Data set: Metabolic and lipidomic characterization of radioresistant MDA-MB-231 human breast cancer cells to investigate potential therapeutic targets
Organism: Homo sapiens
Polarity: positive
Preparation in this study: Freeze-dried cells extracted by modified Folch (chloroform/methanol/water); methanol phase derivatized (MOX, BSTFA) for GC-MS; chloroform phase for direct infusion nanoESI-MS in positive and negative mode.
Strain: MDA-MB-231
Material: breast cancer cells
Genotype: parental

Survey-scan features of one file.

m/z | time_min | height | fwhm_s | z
815.8 | 1.47 | 2.0e4 | 2 | -
730.4 | 1.47 | 2.0e4 | 7 | -
625.0 | 1.47 | 1.8e4 | 2 | -
642.6 | 1.47 | 1.8e4 | 1 | -
1168.5 | 1.47 | 1.6e4 | 10 | -
830.9 | 1.47 | 1.6e4 | 5 | -
822.7 | 1.47 | 2.3e4 | 6 | -
792.4 | 1.47 | 1.6e4 | 3 | -
627.6 | 1.47 | 1.5e4 | 5 | -
776.1 | 1.47 | 1.5e4 | 1 | -
1042.3 | 1.47 | 1.4e4 | 3 | -
945.0 | 1.47 | 1.4e4 | 4 | -
576.5 | 1.48 | 2.6e4 | 5 | -
985.3 | 1.48 | 2.4e4 | 6 | -
684.0 | 1.48 | 2.2e4 | 6 | -
639.2 | 1.48 | 1.7e4 | 7 | -
597.1 | 1.48 | 1.6e4 | 5 | -
835.1 | 1.48 | 1.6e4 | 4 | -
762.6 | 1.48 | 2.9e4 | 9 | -
585.1 | 1.48 | 2.3e4 | 10 | 1
706.5 | 1.48 | 2.3e4 | 6 | -
564.2 | 1.48 | 2.1e4 | 8 | -
719.8 | 1.48 | 2.0e4 | 4 | -
833.8 | 1.48 | 1.9e4 | 11 | -
1015.3 | 1.48 | 1.8e4 | 8 | -
1040.5 | 1.48 | 1.5e4 | 1 | -
792.6 | 1.48 | 2.2e4 | 4 | -
576.0 | 1.48 | 2.1e4 | 4 | -
774.1 | 1.48 | 1.6e4 | 2 | -
687.0 | 1.48 | 1.4e4 | 5 | -
594.1 | 1.48 | 2.4e4 | 4 | -
630.2 | 1.48 | 2.2e4 | 1 | -
790.7 | 1.48 | 2.1e4 | 1 | -
799.5 | 1.48 | 1.9e4 | 4 | -
747.6 | 1.48 | 1.7e4 | 2 | -
599.0 | 1.48 | 1.6e4 | 1 | -
814.2 | 1.48 | 1.6e4 | 4 | -
817.2 | 1.48 | 3.0e4 | 9 | -
579.1 | 1.48 | 2.9e4 | 3 | -
1032.2 | 1.48 | 1.6e4 | 1 | -
504.6 | 1.48 | 1.6e4 | 7 | -
580.8 | 1.48 | 1.6e4 | 5 | -
810.5 | 1.48 | 1.5e4 | 3 | -
759.1 | 1.49 | 2.9e4 | 7 | -
592.7 | 1.49 | 2.7e4 | 11 | -
522.3 | 1.49 | 1.6e4 | 6 | -
731.8 | 1.49 | 1.5e4 | 1 | -
894.7 | 1.49 | 1.4e4 | 1 | -
798.8 | 1.49 | 2.1e4 | 11 | -
704.6 | 1.49 | 2.0e4 | 5 | -
769.6 | 1.49 | 1.8e4 | 6 | -
480.6 | 1.49 | 1.7e4 | 5 | -
625.9 | 1.49 | 1.7e4 | 4 | -
1035.9 | 1.49 | 1.7e4 | 5 | -
1043.8 | 1.49 | 1.4e4 | 1 | -
733.3 | 1.49 | 2.3e4 | 2 | -
611.9 | 1.49 | 2.2e4 | 11 | -
985.1 | 1.49 | 1.7e4 | 3 | -
822.4 | 1.49 | 1.6e4 | 1 | -
748.6 | 1.49 | 1.6e4 | 3 | -
707.7 | 1.49 | 1.6e4 | 2 | -
720.1 | 1.49 | 2.9e4 | 3 | -
613.6 | 1.49 | 2.0e4 | 3 | -
1039.3 | 1.49 | 1.6e4 | 8 | -
585.3 | 1.49 | 1.9e4 | 2 | -
836.1 | 1.49 | 1.5e4 | 3 | -
794.5 | 1.50 | 1.9e4 | 8 | -
746.3 | 1.50 | 1.8e4 | 1 | -
626.0 | 1.50 | 1.8e4 | 8 | -
633.0 | 1.50 | 1.6e4 | 7 | -
811.6 | 1.50 | 1.4e4 | 7 | -
615.0 | 1.50 | 1.9e4 | 11 | -
625.1 | 1.50 | 1.9e4 | 2 | -
796.3 | 1.50 | 1.7e4 | 1 | -
685.0 | 1.50 | 1.7e4 | 3 | -
806.9 | 1.50 | 1.6e4 | 1 | -
824.4 | 1.50 | 1.6e4 | 9 | -
703.4 | 1.50 | 2.2e4 | 5 | -
1036.4 | 1.50 | 1.9e4 | 2 | 1
704.7 | 1.50 | 1.8e4 | 2 | -
592.4 | 1.50 | 1.8e4 | 1 | -
809.6 | 1.50 | 1.7e4 | 6 | -
806.5 | 1.50 | 1.7e4 | 9 | 1
831.1 | 1.50 | 1.6e4 | 1 | -
773.4 | 1.50 | 1.5e4 | 2 | -
958.5 | 1.50 | 1.4e4 | 1 | -
790.1 | 1.50 | 2.5e4 | 2 | -
626.8 | 1.50 | 2.2e4 | 11 | -
1168.5 | 1.50 | 1.6e4 | 1 | -
600.9 | 1.50 | 1.5e4 | 6 | -
776.7 | 1.50 | 1.4e4 | 5 | -
733.6 | 1.50 | 3.0e4 | 3 | -
895.9 | 1.50 | 2.4e4 | 8 | -
704.2 | 1.50 | 2.0e4 | 4 | -
986.2 | 1.50 | 1.8e4 | 7 | -
631.3 | 1.50 | 1.4e4 | 2 | -
522.5 | 1.50 | 1.4e4 | 5 | -
816.8 | 1.51 | 2.4e4 | 6 | -
532.1 | 1.51 | 2.2e4 | 12 | -
834.0 | 1.51 | 1.5e4 | 2 | -
614.0 | 1.51 | 1.4e4 | 7 | -
1072.0 | 1.51 | 1.4e4 | 2 | -
625.0 | 1.51 | 2.1e4 | 10 | -
810.1 | 1.51 | 1.9e4 | 1 | -
796.3 | 1.51 | 1.9e4 | 2 | -
772.4 | 1.51 | 1.7e4 | 4 | 1
606.3 | 1.51 | 1.5e4 | 2 | -
750.4 | 1.51 | 1.4e4 | 1 | -
718.4 | 1.51 | 2.7e4 | 3 | -
593.8 | 1.51 | 2.3e4 | 4 | -
687.4 | 1.51 | 2.1e4 | 3 | -
625.2 | 1.51 | 2.0e4 | 4 | -
823.3 | 1.51 | 1.9e4 | 2 | -
607.1 | 1.51 | 1.8e4 | 6 | -
770.5 | 1.51 | 1.6e4 | 15 | -
1040.7 | 1.51 | 1.5e4 | 3 | -
1036.2 | 1.51 | 1.5e4 | 2 | -
591.2 | 1.51 | 1.5e4 | 1 | -
780.5 | 1.51 | 1.4e4 | 8 | -
609.3 | 1.51 | 2.7e4 | 1 | -
833.0 | 1.51 | 2.6e4 | 4 | -
1043.6 | 1.51 | 1.5e4 | 4 | -
598.4 | 1.51 | 1.5e4 | 1 | -
821.4 | 1.51 | 2.4e4 | 4 | -
896.5 | 1.51 | 1.8e4 | 11 | -
623.1 | 1.51 | 1.7e4 | 11 | -
793.2 | 1.51 | 1.7e4 | 9 | -
523.7 | 1.51 | 1.6e4 | 1 | -
1033.6 | 1.51 | 1.6e4 | 1 | 1
575.7 | 1.51 | 1.5e4 | 8 | -
1086.0 | 1.51 | 1.5e4 | 3 | -
647.1 | 1.51 | 1.5e4 | 3 | -
783.6 | 1.52 | 2.6e4 | 20 | -
798.2 | 1.52 | 1.7e4 | 1 | -
826.1 | 1.52 | 1.7e4 | 3 | -
1035.0 | 1.52 | 1.7e4 | 7 | -
1057.8 | 1.52 | 1.6e4 | 2 | -
624.1 | 1.52 | 1.6e4 | 3 | -
791.3 | 1.52 | 1.6e4 | 11 | -
1071.0 | 1.52 | 1.5e4 | 8 | -
504.6 | 1.52 | 1.5e4 | 5 | -
759.4 | 1.52 | 2.8e4 | 11 | -
562.7 | 1.52 | 2.1e4 | 3 | -
1036.9 | 1.52 | 1.9e4 | 9 | -
1042.5 | 1.52 | 1.6e4 | 5 | -
826.0 | 1.52 | 1.6e4 | 9 | -
896.9 | 1.52 | 1.6e4 | 5 | -
597.8 | 1.52 | 1.5e4 | 4 | -
830.5 | 1.52 | 1.4e4 | 3 | -
627.1 | 1.52 | 2.4e4 | 2 | -
895.5 | 1.52 | 2.3e4 | 4 | -
810.5 | 1.52 | 2.3e4 | 5 | -
579.9 | 1.52 | 1.8e4 | 1 | -
775.2 | 1.52 | 1.8e4 | 2 | -
686.0 | 1.52 | 1.5e4 | 12 | -
641.5 | 1.52 | 1.4e4 | 2 | -
814.2 | 1.52 | 1.4e4 | 5 | -
957.9 | 1.52 | 1.4e4 | 2 | -
733.5 | 1.52 | 3.0e4 | 8 | -
595.3 | 1.52 | 2.7e4 | 3 | -
820.9 | 1.52 | 2.3e4 | 5 | -
808.6 | 1.52 | 2.2e4 | 15 | -
608.2 | 1.52 | 2.2e4 | 7 | -
1055.8 | 1.52 | 1.7e4 | 2 | -
773.2 | 1.52 | 1.7e4 | 8 | -
768.5 | 1.52 | 2.4e4 | 5 | -
576.2 | 1.52 | 2.4e4 | 9 | -
730.5 | 1.52 | 1.7e4 | 13 | -
797.2 | 1.52 | 1.7e4 | 1 | -
707.4 | 1.52 | 1.4e4 | 4 | -
904.2 | 1.53 | 1.6e4 | 1 | -
794.8 | 1.53 | 1.5e4 | 7 | -
984.6 | 1.53 | 1.5e4 | 2 | -
535.1 | 1.53 | 1.5e4 | 5 | -
782.5 | 1.53 | 2.8e4 | 8 | -
576.9 | 1.53 | 2.6e4 | 11 | -
1058.5 | 1.53 | 2.5e4 | 1 | -
1072.1 | 1.53 | 2.1e4 | 2 | -
641.1 | 1.53 | 2.0e4 | 6 | -
641.1 | 1.53 | 2.0e4 | 8 | -
748.4 | 1.53 | 1.8e4 | 10 | -
744.6 | 1.53 | 1.5e4 | 2 | -
783.7 | 1.53 | 2.6e4 | 7 | -
809.6 | 1.53 | 2.0e4 | 4 | -
763.5 | 1.53 | 1.6e4 | 9 | -
616.8 | 1.53 | 1.6e4 | 8 | 1
1039.3 | 1.53 | 1.5e4 | 3 | -
1053.5 | 1.53 | 1.4e4 | 2 | -
800.2 | 1.53 | 3.0e4 | 2 | -
592.2 | 1.53 | 1.6e4 | 1 | -
601.0 | 1.53 | 1.5e4 | 2 | -
822.2 | 1.53 | 2.2e4 | 2 | -
823.0 | 1.53 | 2.1e4 | 10 | -
607.0 | 1.53 | 1.9e4 | 17 | -
607.5 | 1.53 | 1.7e4 | 4 | -
1015.5 | 1.53 | 1.4e4 | 4 | -
585.0 | 1.54 | 2.0e4 | 7 | -
746.2 | 1.54 | 1.9e4 | 2 | -
596.8 | 1.54 | 1.8e4 | 6 | -
532.3 | 1.54 | 1.8e4 | 3 | -
